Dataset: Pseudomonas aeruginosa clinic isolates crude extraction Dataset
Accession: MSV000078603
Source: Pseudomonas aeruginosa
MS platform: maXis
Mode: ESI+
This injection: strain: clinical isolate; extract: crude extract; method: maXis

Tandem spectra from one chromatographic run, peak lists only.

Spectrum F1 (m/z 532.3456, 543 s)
{<144.069, 8>|<188.100, 17>|<229.141, 8>|<297.301, 9>|<377.209, 8>|<421.800, 8>|<455.173, 10>|<491.741, 8>|<529.827, 9>|<532.343, 100>}

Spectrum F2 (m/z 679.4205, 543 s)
{<216.051, 10>|<300.889, 10>|<392.277, 9>|<438.313, 13>|<491.320, 21>|<505.338, 12>|<614.768, 10>|<654.433, 11>|<677.474, 10>|<679.424, 100>}

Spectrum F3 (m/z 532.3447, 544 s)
{<210.118, 18>|<260.163, 17>|<329.228, 21>|<330.232, 25>|<372.286, 17>|<435.322, 17>|<464.513, 17>|<465.207, 27>|<515.735, 17>|<532.342, 100>}

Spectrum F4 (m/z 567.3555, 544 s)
{<226.943, 52>|<244.163, 36>|<277.170, 100>|<278.169, 27>|<279.185, 35>|<280.189, 35>|<286.171, 42>|<327.148, 53>|<329.165, 35>|<532.348, 34>}

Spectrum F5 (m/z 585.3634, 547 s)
{<159.060, 3>|<260.156, 5>|<266.110, 3>|<280.144, 3>|<288.182, 4>|<329.237, 3>|<415.159, 3>|<582.404, 3>|<583.348, 60>|<585.364, 100>}

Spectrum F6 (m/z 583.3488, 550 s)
{<146.868, 6>|<270.180, 7>|<286.171, 9>|<305.040, 6>|<308.900, 7>|<312.867, 8>|<330.872, 7>|<401.189, 10>|<581.424, 7>|<583.347, 100>}

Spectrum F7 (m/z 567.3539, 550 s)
{<226.941, 100>|<244.161, 56>|<272.195, 38>|<277.171, 37>|<278.173, 23>|<286.172, 47>|<288.186, 79>|<314.208, 21>|<322.855, 22>|<327.152, 24>}

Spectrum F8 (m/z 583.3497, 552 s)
{<288.187, 10>|<314.206, 7>|<314.245, 7>|<380.851, 11>|<416.335, 7>|<424.838, 7>|<472.811, 9>|<564.319, 8>|<581.390, 7>|<583.350, 100>}

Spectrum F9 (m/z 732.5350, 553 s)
{<111.113, 6>|<239.226, 9>|<322.299, 7>|<575.491, 75>|<576.487, 24>|<577.498, 7>|<588.280, 6>|<590.511, 7>|<591.519, 100>|<592.523, 42>}

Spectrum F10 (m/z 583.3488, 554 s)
{<157.003, 9>|<258.179, 13>|<281.132, 28>|<282.138, 11>|<288.183, 15>|<312.876, 10>|<314.841, 9>|<329.167, 11>|<339.059, 10>|<583.351, 100>}

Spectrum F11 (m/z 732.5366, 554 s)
{<239.234, 8>|<313.264, 7>|<322.301, 7>|<524.403, 5>|<575.491, 35>|<576.497, 14>|<589.509, 13>|<591.518, 100>|<592.522, 41>|<593.521, 7>}

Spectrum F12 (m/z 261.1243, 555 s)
{<105.065, 15>|<130.062, 16>|<132.041, 15>|<147.067, 16>|<158.054, 16>|<173.077, 16>|<175.058, 100>|<188.065, 35>|<229.069, 14>|<261.124, 41>}

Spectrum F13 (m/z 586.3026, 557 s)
{<166.090, 17>|<281.130, 100>|<282.137, 86>|<302.122, 18>|<390.853, 20>|<423.268, 17>|<522.343, 73>|<582.918, 19>|<583.348, 63>|<584.357, 49>}

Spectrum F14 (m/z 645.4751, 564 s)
{<291.119, 7>|<306.884, 7>|<316.215, 15>|<361.311, 7>|<380.847, 8>|<398.892, 7>|<427.201, 7>|<548.980, 8>|<626.671, 7>|<645.473, 100>}

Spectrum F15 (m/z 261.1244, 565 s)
{<104.054, 12>|<138.085, 11>|<147.068, 17>|<158.059, 13>|<159.068, 21>|<175.057, 100>|<176.065, 19>|<188.063, 26>|<259.181, 12>|<261.126, 22>}

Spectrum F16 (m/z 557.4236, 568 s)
{<184.884, 6>|<240.912, 7>|<258.144, 7>|<260.156, 7>|<270.271, 7>|<274.176, 9>|<308.895, 16>|<374.015, 7>|<555.548, 10>|<557.424, 100>}

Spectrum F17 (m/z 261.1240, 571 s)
{<82.074, 17>|<111.956, 17>|<146.057, 29>|<159.059, 19>|<164.826, 16>|<174.052, 17>|<175.058, 100>|<175.085, 30>|<176.063, 20>|<245.124, 19>}

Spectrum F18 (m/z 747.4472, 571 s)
{<107.964, 8>|<207.030, 8>|<208.064, 8>|<233.221, 7>|<325.259, 8>|<445.335, 9>|<458.093, 8>|<585.779, 8>|<729.434, 8>|<747.447, 100>}

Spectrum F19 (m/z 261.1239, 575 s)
{<55.980, 19>|<147.065, 23>|<172.046, 17>|<175.057, 100>|<176.060, 21>|<186.089, 25>|<187.054, 22>|<188.063, 33>|<230.794, 23>|<248.756, 22>}

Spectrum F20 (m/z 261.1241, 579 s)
{<146.058, 17>|<147.064, 55>|<160.063, 13>|<175.059, 100>|<176.061, 35>|<186.089, 13>|<188.066, 21>|<202.193, 16>|<245.111, 19>|<261.124, 14>}

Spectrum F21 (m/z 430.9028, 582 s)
{<90.973, 13>|<111.962, 12>|<138.059, 13>|<158.006, 14>|<158.958, 100>|<185.095, 14>|<214.267, 14>|<246.946, 13>|<296.006, 12>|<346.720, 12>}

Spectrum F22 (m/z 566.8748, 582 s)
{<158.960, 34>|<219.171, 8>|<226.945, 100>|<274.174, 9>|<286.176, 10>|<288.186, 28>|<289.190, 15>|<322.859, 10>|<530.300, 8>|<551.410, 9>}

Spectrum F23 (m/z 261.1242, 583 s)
{<134.911, 13>|<146.056, 15>|<147.063, 20>|<154.824, 11>|<162.047, 17>|<175.056, 100>|<176.060, 13>|<188.063, 26>|<250.759, 11>|<261.125, 27>}

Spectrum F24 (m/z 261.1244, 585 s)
{<87.108, 9>|<122.900, 9>|<132.963, 12>|<146.057, 10>|<147.060, 13>|<175.058, 100>|<176.060, 18>|<189.073, 10>|<247.125, 9>|<261.124, 21>}

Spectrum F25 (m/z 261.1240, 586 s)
{<146.053, 30>|<147.063, 21>|<151.142, 15>|<169.038, 17>|<174.048, 15>|<175.058, 100>|<188.064, 58>|<189.073, 27>|<246.108, 15>|<261.123, 37>}

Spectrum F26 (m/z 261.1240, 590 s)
{<54.949, 14>|<144.040, 12>|<147.065, 12>|<175.059, 100>|<176.063, 27>|<177.063, 19>|<186.060, 13>|<188.066, 18>|<245.116, 12>|<261.124, 27>}

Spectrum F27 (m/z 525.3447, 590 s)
{<100.933, 17>|<143.063, 16>|<256.884, 17>|<260.159, 22>|<270.179, 54>|<285.142, 100>|<313.173, 89>|<314.172, 17>|<315.168, 40>|<525.345, 64>}

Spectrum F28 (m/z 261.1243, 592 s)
{<147.061, 19>|<175.058, 100>|<176.060, 21>|<188.065, 24>|<234.106, 14>|<235.114, 15>|<247.117, 23>|<248.122, 19>|<259.215, 15>|<261.121, 37>}

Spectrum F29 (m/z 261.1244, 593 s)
{<58.982, 19>|<60.086, 15>|<147.061, 29>|<159.070, 14>|<175.057, 100>|<176.057, 22>|<188.066, 29>|<189.077, 27>|<245.109, 22>|<261.121, 50>}

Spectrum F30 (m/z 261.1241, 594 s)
{<84.974, 10>|<146.061, 15>|<174.043, 13>|<175.057, 100>|<176.064, 13>|<187.054, 10>|<188.066, 11>|<196.074, 11>|<245.112, 18>|<261.125, 24>}

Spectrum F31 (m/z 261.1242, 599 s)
{<147.064, 29>|<175.058, 100>|<176.062, 39>|<177.060, 24>|<188.066, 44>|<189.073, 39>|<190.085, 22>|<202.077, 20>|<214.118, 20>|<261.126, 48>}

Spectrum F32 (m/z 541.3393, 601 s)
{<158.959, 7>|<240.232, 5>|<285.153, 4>|<286.168, 5>|<288.189, 6>|<371.231, 4>|<401.088, 4>|<402.188, 7>|<463.395, 4>|<541.338, 100>}

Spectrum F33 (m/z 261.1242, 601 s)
{<130.057, 27>|<134.073, 19>|<147.065, 33>|<161.008, 16>|<175.057, 100>|<188.061, 38>|<233.104, 17>|<245.112, 22>|<258.177, 16>|<261.124, 20>}

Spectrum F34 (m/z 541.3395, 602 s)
{<172.070, 9>|<197.967, 9>|<249.922, 10>|<265.959, 12>|<270.959, 9>|<274.175, 9>|<304.191, 9>|<345.211, 11>|<539.373, 9>|<541.339, 100>}

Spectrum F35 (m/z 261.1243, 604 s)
{<147.062, 27>|<159.071, 13>|<175.058, 100>|<186.898, 16>|<188.062, 14>|<200.072, 16>|<202.077, 13>|<245.099, 18>|<248.119, 37>|<261.122, 46>}

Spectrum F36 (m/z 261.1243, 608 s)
{<71.024, 13>|<90.878, 13>|<143.066, 14>|<146.057, 24>|<147.078, 14>|<175.057, 100>|<176.056, 24>|<245.112, 19>|<258.126, 12>|<261.123, 52>}

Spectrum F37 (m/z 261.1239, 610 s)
{<137.107, 12>|<146.059, 16>|<147.065, 28>|<170.051, 12>|<175.057, 100>|<176.057, 24>|<188.065, 22>|<188.848, 13>|<234.870, 13>|<261.125, 29>}

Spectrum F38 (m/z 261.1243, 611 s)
{<146.054, 45>|<159.063, 22>|<162.055, 26>|<173.076, 14>|<175.061, 100>|<176.058, 23>|<188.063, 27>|<234.103, 14>|<245.105, 18>|<261.124, 30>}

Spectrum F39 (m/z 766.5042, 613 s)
{<226.946, 48>|<362.919, 26>|<423.338, 46>|<451.367, 19>|<466.391, 37>|<467.393, 35>|<495.390, 100>|<496.400, 41>|<511.389, 37>|<618.397, 22>}

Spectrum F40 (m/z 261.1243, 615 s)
{<87.919, 14>|<110.046, 17>|<134.030, 19>|<147.064, 14>|<159.062, 28>|<175.059, 100>|<177.034, 16>|<188.064, 53>|<189.076, 22>|<242.766, 20>}

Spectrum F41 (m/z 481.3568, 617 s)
{<162.945, 6>|<223.881, 7>|<226.945, 6>|<250.850, 8>|<263.191, 64>|<264.192, 20>|<312.167, 18>|<313.172, 34>|<314.169, 8>|<481.356, 100>}

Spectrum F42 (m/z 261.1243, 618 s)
{<124.832, 15>|<146.059, 16>|<147.066, 24>|<159.064, 16>|<174.035, 14>|<175.059, 100>|<176.060, 20>|<188.065, 19>|<248.125, 33>|<261.125, 46>}

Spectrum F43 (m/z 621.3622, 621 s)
{<263.191, 4>|<313.172, 100>|<314.175, 22>|<553.377, 64>|<554.379, 23>|<555.379, 7>}

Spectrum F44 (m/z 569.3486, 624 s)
{<158.957, 51>|<173.073, 14>|<226.943, 100>|<248.283, 20>|<274.167, 15>|<284.146, 18>|<284.192, 16>|<286.181, 14>|<300.185, 17>|<329.149, 20>}

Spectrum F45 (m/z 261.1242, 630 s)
{<146.056, 14>|<147.060, 23>|<175.058, 100>|<176.063, 25>|<177.820, 15>|<188.066, 15>|<189.069, 19>|<231.096, 15>|<249.127, 14>|<261.121, 22>}

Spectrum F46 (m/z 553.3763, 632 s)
{<263.192, 10>|<270.176, 7>|<313.173, 100>|<314.174, 18>|<315.170, 6>|<553.374, 24>}

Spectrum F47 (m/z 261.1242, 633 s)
{<71.996, 12>|<130.057, 13>|<161.885, 13>|<162.048, 13>|<175.057, 100>|<188.064, 41>|<234.116, 13>|<245.093, 15>|<248.123, 36>|<261.126, 20>}

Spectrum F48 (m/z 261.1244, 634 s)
{<104.044, 29>|<146.069, 20>|<147.063, 41>|<157.097, 20>|<175.057, 100>|<176.065, 32>|<188.065, 34>|<199.086, 19>|<222.746, 17>|<261.125, 67>}

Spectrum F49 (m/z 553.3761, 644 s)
{<158.962, 4>|<226.945, 7>|<263.192, 9>|<264.195, 5>|<312.166, 4>|<313.173, 100>|<314.176, 16>|<315.164, 5>|<551.347, 7>|<553.374, 19>}

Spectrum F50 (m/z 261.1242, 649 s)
{<99.966, 21>|<147.063, 68>|<170.092, 22>|<175.057, 100>|<183.892, 21>|<186.089, 24>|<189.075, 20>|<231.151, 21>|<249.211, 24>|<261.122, 31>}

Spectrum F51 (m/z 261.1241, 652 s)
{<133.050, 12>|<146.053, 12>|<147.060, 14>|<160.065, 17>|<173.079, 13>|<175.057, 100>|<188.071, 13>|<245.112, 16>|<248.117, 13>|<261.126, 21>}

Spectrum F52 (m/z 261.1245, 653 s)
{<130.060, 18>|<175.058, 100>|<176.058, 17>|<186.081, 11>|<188.069, 15>|<199.055, 12>|<234.118, 13>|<246.116, 14>|<259.185, 19>|<261.128, 42>}

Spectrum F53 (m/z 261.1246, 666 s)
{<147.065, 27>|<159.064, 20>|<172.070, 19>|<174.052, 20>|<175.058, 100>|<188.065, 23>|<189.078, 21>|<246.102, 21>|<248.122, 20>|<261.122, 50>}

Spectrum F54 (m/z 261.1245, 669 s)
{<60.042, 16>|<145.901, 15>|<146.055, 22>|<175.058, 100>|<176.062, 45>|<188.066, 23>|<245.112, 17>|<246.116, 16>|<248.125, 31>|<261.122, 52>}

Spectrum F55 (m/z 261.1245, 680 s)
{<115.906, 21>|<146.053, 18>|<175.059, 100>|<232.110, 17>|<246.108, 18>|<247.138, 21>|<248.127, 60>|<249.139, 18>|<259.180, 18>|<261.125, 88>}

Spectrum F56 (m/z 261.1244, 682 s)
{<130.060, 14>|<159.070, 18>|<173.076, 19>|<175.059, 100>|<176.058, 21>|<188.064, 15>|<190.077, 14>|<248.116, 14>|<249.111, 14>|<261.128, 48>}

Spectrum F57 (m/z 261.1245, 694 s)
{<70.103, 15>|<79.956, 15>|<146.050, 16>|<148.062, 17>|<175.059, 100>|<188.062, 45>|<217.878, 15>|<247.121, 19>|<248.122, 21>|<261.121, 50>}

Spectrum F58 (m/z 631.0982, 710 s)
{<69.061, 4>|<158.960, 8>|<226.945, 100>|<227.948, 6>|<294.926, 6>|<327.215, 6>|<362.919, 6>|<618.205, 4>|<627.593, 5>|<631.095, 21>}

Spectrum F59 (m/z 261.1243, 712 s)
{<147.064, 55>|<175.059, 100>|<176.063, 36>|<186.081, 35>|<188.064, 33>|<233.106, 32>|<234.110, 39>|<244.113, 34>|<248.122, 34>|<261.123, 100>}

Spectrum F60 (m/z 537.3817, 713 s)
{<158.957, 5>|<226.945, 7>|<284.166, 4>|<355.205, 4>|<369.198, 5>|<404.401, 4>|<442.079, 4>|<488.870, 4>|<535.582, 7>|<537.382, 100>}
